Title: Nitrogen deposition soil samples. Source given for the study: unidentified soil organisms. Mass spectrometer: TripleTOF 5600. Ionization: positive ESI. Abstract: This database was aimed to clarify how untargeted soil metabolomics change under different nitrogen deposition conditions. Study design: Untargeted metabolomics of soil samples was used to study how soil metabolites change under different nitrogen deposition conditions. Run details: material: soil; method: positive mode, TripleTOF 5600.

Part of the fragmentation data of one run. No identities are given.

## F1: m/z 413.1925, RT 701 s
100.1095,100
101.1121,51
171.0047,16
301.1419,98

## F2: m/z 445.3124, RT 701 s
73.0322,5
361.3261,11
445.3138,100

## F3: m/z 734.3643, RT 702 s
299.2640,23
537.5190,24
579.5314,66
663.5851,27
667.5907,28
681.5967,76
699.6002,35
717.3417,100
717.6077,46
734.3569,68

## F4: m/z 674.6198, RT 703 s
105.0724,6
358.3145,76
375.3380,28
384.3038,10
384.3232,29
401.3563,15
639.5442,8
639.5866,100
657.4915,12
657.5931,65

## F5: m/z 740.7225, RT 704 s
355.2954,13
367.3100,15
381.3812,31
384.3240,52
401.3528,16
645.6280,99
663.6449,36
665.6115,14
681.6154,28
681.6498,100

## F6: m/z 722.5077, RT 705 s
387.3414,14
550.5095,16
607.4000,14
643.6036,24
669.6122,14
704.6249,19
705.4683,18
705.6234,14
707.6114,83
722.5112,100

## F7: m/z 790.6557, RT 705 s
384.3222,55
401.3543,38
601.5156,35
665.6025,100
666.6088,20
683.5990,36
701.6166,53
701.6375,37
705.6483,33
773.3876,41

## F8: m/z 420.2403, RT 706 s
73.0664,41
80.0512,18
107.0479,27
107.9703,18
145.0628,26
155.0701,16
163.0743,34
244.1067,21
335.1232,100
403.3159,35

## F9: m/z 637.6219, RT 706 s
352.2517,5
355.3674,38
364.3511,6
381.3803,18
602.4691,12
602.5176,5
619.6191,100
620.4812,5
620.5015,5

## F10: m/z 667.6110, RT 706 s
105.0713,22
383.3939,15
384.3248,38
386.3391,94
401.3578,29
403.3982,16
649.6199,43
649.6444,100
649.6744,39
667.6037,98

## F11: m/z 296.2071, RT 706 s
45.0365,35
73.0302,100
89.0608,73
101.0975,17
133.0860,20
145.1217,14
151.0996,15
177.1119,22
195.1229,18
251.1868,45

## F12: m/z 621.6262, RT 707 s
100.1123,7
334.2340,3
338.3375,7
355.3630,24
366.3652,4
366.3784,6
383.3992,23
383.4361,3
603.4765,4
621.6201,100

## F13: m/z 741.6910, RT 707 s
100.1115,7
364.3575,8
381.3845,10
382.3893,19
642.6005,7
646.6282,100
664.6398,28
678.6184,7
681.6483,9
682.6547,68

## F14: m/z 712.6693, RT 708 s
384.3246,95
386.3422,100
401.3533,50
645.6193,34
649.6415,62
667.5976,28
667.6180,80
667.6547,35
694.6096,40
712.6751,38

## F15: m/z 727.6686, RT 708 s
381.3885,13
382.3912,25
384.3228,11
645.6303,9
646.6296,100
664.6508,23
667.5906,11
668.5963,13
668.6235,10
682.6569,85

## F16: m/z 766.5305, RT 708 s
102.1281,4
136.0603,10
381.3788,4
577.5157,4
631.4658,44
631.4985,4
646.6157,6
647.6412,9
667.5858,4
766.5255,100

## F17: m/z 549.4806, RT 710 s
386.3347,2
549.4841,100

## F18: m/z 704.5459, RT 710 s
164.0931,15
385.3280,3
386.3360,3
387.3414,3
402.3581,2
668.6098,8
669.6163,14
686.6191,2
687.6227,5
704.5437,100

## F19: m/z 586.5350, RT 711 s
81.0742,9
89.0588,45
133.0855,23
299.2626,45
327.2786,24
551.5033,100
568.5519,62
569.4088,55
569.4413,63
586.5416,16

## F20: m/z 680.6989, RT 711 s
355.3582,13
380.3779,8
381.3882,27
383.3971,10
383.4108,8
495.2671,8
621.6182,69
644.6285,9
645.6275,100
663.6424,24

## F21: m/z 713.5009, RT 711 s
384.3268,32
386.3438,24
401.3576,24
414.3741,35
431.4038,28
466.4547,80
484.4716,53
650.6501,31
668.6080,52
695.6456,100

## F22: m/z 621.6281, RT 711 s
100.1122,7
117.1401,2
338.3419,7
339.2397,1
355.3722,30
366.3666,6
366.3853,3
383.4023,18
603.4842,11
621.6282,100

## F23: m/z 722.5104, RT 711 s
164.0932,33
607.3901,16
645.6152,35
663.4671,13
687.6133,12
704.5148,21
704.5482,99
704.5989,36
704.6395,100
705.4809,25

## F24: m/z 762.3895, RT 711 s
373.1984,15
384.3320,29
385.3301,21
386.3372,21
401.3531,19
402.3575,30
667.5950,100
702.6230,20
703.6306,88
745.3588,14

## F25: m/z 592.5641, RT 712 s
107.0857,5
270.2787,18
304.3013,88
308.3008,15
310.3217,6
353.1345,15
550.5659,8
574.5550,100
575.4146,9
592.5561,60

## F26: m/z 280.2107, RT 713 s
46.0672,27
67.0549,23
83.0883,11
91.0500,15
95.0844,48
121.0272,29
122.0318,7
149.0250,100
150.0224,46
263.2284,26

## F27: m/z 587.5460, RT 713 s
89.0560,2
163.0718,2
266.2820,4
284.2959,3
562.5448,25
587.5432,100

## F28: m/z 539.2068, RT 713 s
147.0658,14
265.0154,9
281.0504,14
282.0418,9
282.0590,22
283.0461,46
284.0471,24
328.9597,14
368.1561,14
539.2115,100

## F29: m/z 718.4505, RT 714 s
355.2992,5
384.3250,39
401.3526,33
665.5940,100
683.6042,22
701.6166,50

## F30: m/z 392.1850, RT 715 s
57.0737,28
80.0508,59
87.0448,38
121.0697,18
133.0678,21
134.0686,34
135.0712,26
149.0226,100
150.0267,59
375.1801,25

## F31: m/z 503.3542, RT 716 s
121.0591,20
122.1000,13
147.0603,5
281.0533,13
503.3556,100

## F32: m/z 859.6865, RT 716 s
158.1501,4
195.0354,35
383.3962,8
647.6343,73
647.6804,17
665.6488,100
859.6921,37

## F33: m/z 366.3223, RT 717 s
57.0756,27
89.0607,33
91.0528,14
105.0671,24
107.0466,27
121.0629,36
133.0626,100
145.0589,8
181.0838,45
195.1190,46

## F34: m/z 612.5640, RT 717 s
163.0727,17
281.0566,13
313.2689,28
339.2901,22
355.0605,28
577.4761,13
577.5119,52
577.5339,33
594.5751,100
612.5634,18

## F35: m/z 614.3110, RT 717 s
80.0505,100
163.0779,21
223.0828,50
227.2080,38
314.2854,88
315.2865,29
356.0668,31
358.0659,31
359.0715,31
477.4584,36

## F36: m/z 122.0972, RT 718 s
53.0410,9
65.0408,5
77.0399,34
78.0359,4
79.0556,40
81.0709,7
106.0659,39
107.0739,20
120.0835,6
122.0969,100

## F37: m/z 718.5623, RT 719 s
355.2991,4
384.3266,37
401.3531,33
665.5967,100
683.6050,22
701.6167,50
718.5584,8

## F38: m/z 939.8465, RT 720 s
358.3087,17
375.3324,12
384.3282,23
401.3499,14
639.5770,99
665.5865,12
921.7853,7
921.8400,12
921.8731,7
939.8436,100

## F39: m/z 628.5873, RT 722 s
264.2703,12
265.2557,13
282.2732,10
282.2878,10
300.2941,22
310.3185,4
562.5588,9
592.5576,19
610.5715,86
628.5803,100

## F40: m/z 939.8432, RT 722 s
358.3095,16
375.3341,12
384.3288,13
401.3488,11
639.5790,96
921.8022,5
921.8266,5
939.8348,100

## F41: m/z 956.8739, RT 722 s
358.3107,15
375.3348,9
384.3289,10
401.3598,8
639.5798,100
921.8185,12
921.8649,6
939.8439,91

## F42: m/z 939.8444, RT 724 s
358.3120,14
375.3369,10
384.3264,14
401.3521,13
639.5805,100
921.8100,5
921.8457,9
939.8478,78

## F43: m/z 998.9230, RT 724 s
358.3090,27
375.3496,13
384.3203,11
401.3533,14
639.5793,100
921.8413,19
939.8373,86
939.8942,8
981.8494,27
998.9193,27

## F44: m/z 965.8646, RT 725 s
384.3274,27
401.3550,22
620.6234,14
646.6318,22
647.6336,25
665.5967,100
902.9000,9
920.8815,11
947.8329,18
947.8934,16

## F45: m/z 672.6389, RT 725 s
344.3355,15
358.3132,18
372.3266,62
386.3461,52
389.3452,26
400.3603,16
403.3736,20
654.6082,12
655.6121,100
672.6315,21

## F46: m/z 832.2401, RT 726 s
147.0655,6
221.0874,15
267.0006,6
281.0516,24
341.0193,9
355.0697,68
415.0358,8
429.0845,12
503.1064,8
832.2386,100

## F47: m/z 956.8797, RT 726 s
375.3355,13
401.3655,8
619.5997,4
619.6261,17
639.5714,100
921.8157,8
921.8616,5
939.7962,20
939.8176,26
939.8601,56

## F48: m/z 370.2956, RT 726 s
46.0679,10
85.1037,7
89.0603,100
116.9666,16
121.0629,24
165.0954,47
227.1267,33

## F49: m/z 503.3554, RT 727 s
121.0674,2
122.0971,16
133.0844,4
134.0949,8
165.0907,2
359.2053,7
360.2192,24
486.3570,8
503.3627,100

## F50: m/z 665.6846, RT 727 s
100.1133,7
364.3557,7
366.3723,4
381.3830,25
383.3966,22
384.3270,5
647.6415,100

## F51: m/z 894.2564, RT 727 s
80.0508,100
332.2287,11
364.3661,29
381.3790,66
381.3957,36
383.3961,60
647.6265,55
724.5969,46
877.7123,36

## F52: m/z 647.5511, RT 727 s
297.1965,8
339.2422,21
360.3152,30
360.3278,9
381.3776,14
383.3726,6
383.3947,6
402.3684,49
444.4095,100
647.5584,82

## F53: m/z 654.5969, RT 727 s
107.0490,27
133.0658,27
163.0750,44
251.1050,42
263.2328,18
295.1363,30
595.5977,21
618.5471,22
636.5782,100
654.5872,76

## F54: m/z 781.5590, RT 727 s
395.1826,6
521.4845,6
618.5453,5
646.6258,17
646.6509,19
664.6439,21
682.6584,26
682.6795,11
723.6060,100
723.6408,27

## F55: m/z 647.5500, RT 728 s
339.2336,3
360.3270,41
364.3655,4
381.2881,7
381.3859,6
383.3961,6
402.3698,32
444.4197,68
630.4625,5
647.5491,100

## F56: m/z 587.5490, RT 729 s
105.0741,4
133.0594,4
552.5146,5
569.5427,17
587.5402,100

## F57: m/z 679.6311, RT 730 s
45.0361,9
379.3513,16
550.4886,30
643.6248,86
644.6105,22
662.4448,27
679.6326,100

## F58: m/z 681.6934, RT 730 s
100.1131,5
364.3586,9
381.3844,36
645.6273,100
663.6362,24

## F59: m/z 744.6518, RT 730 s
381.3902,9
384.3311,22
386.3439,31
397.3855,6
401.3477,14
403.3688,12
645.6409,12
667.6145,100
681.6196,8
685.6227,27

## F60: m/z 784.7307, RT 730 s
100.1141,6
122.0955,6
384.3290,21
386.3404,23
401.3416,6
403.3621,16
667.6108,100
683.6558,8
685.6248,27
724.5868,8
